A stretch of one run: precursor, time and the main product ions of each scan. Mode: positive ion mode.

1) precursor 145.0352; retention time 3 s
top [over 60%]	122.019
mid [5 to 25%]	84.960; 97.008; 104.009; 121.966
low [up to 5%]	62.929; 126.956; 145.035

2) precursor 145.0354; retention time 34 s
top [over 60%]	122.019
mid [5 to 25%]	72.081; 84.960; 97.008; 104.009; 121.966
low [up to 5%]	78.997; 103.956; 112.112

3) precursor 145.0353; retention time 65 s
top [over 60%]	122.019
mid [5 to 25%]	84.960; 97.008; 121.966
low [up to 5%]	104.009

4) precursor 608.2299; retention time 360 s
top [over 60%]	503.187
high [25 to 60%]	367.195
mid [5 to 25%]	167.962; 210.968; 504.189

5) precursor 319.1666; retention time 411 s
top [over 60%]	319.167
mid [5 to 25%]	132.002; 253.248; 268.738
low [up to 5%]	53.926

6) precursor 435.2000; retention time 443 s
top [over 60%]	435.205
high [25 to 60%]	140.985; 157.015; 229.001; 243.017; 245.032; 257.032; 285.063
mid [5 to 25%]	191.036; 231.016

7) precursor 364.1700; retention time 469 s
top [over 60%]	187.006; 191.001; 231.032; 364.166
high [25 to 60%]	132.996; 142.980; 159.011; 176.986; 213.022; 225.022

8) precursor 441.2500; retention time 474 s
top [over 60%]	321.210; 339.221
mid [5 to 25%]	52.061; 56.965; 59.013; 63.883; 65.030; 340.226; 395.247; 431.687

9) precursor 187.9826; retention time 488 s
top [over 60%]	148.087
high [25 to 60%]	172.087

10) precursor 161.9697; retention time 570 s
top [over 60%]	119.957
high [25 to 60%]	55.963

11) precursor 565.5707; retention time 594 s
top [over 60%]	282.279; 310.310
high [25 to 60%]	264.268; 281.295; 309.326
mid [5 to 25%]	252.268; 265.272; 283.283; 299.305; 327.337

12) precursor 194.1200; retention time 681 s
top [over 60%]	135.044; 194.116
mid [5 to 25%]	58.066; 90.896; 106.103; 118.119; 135.165; 138.162

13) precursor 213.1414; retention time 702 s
top [over 60%]	213.141
high [25 to 60%]	145.043
mid [5 to 25%]	88.001; 126.928; 129.048; 131.027; 172.088; 178.106; 195.131; 197.110

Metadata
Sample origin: Mus musculus
Mass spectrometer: Q Exactive
Preparation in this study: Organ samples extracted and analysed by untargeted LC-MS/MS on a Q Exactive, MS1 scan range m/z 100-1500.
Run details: sex: female
Project: ABX 3D Mouse Plates 22-28
MassIVE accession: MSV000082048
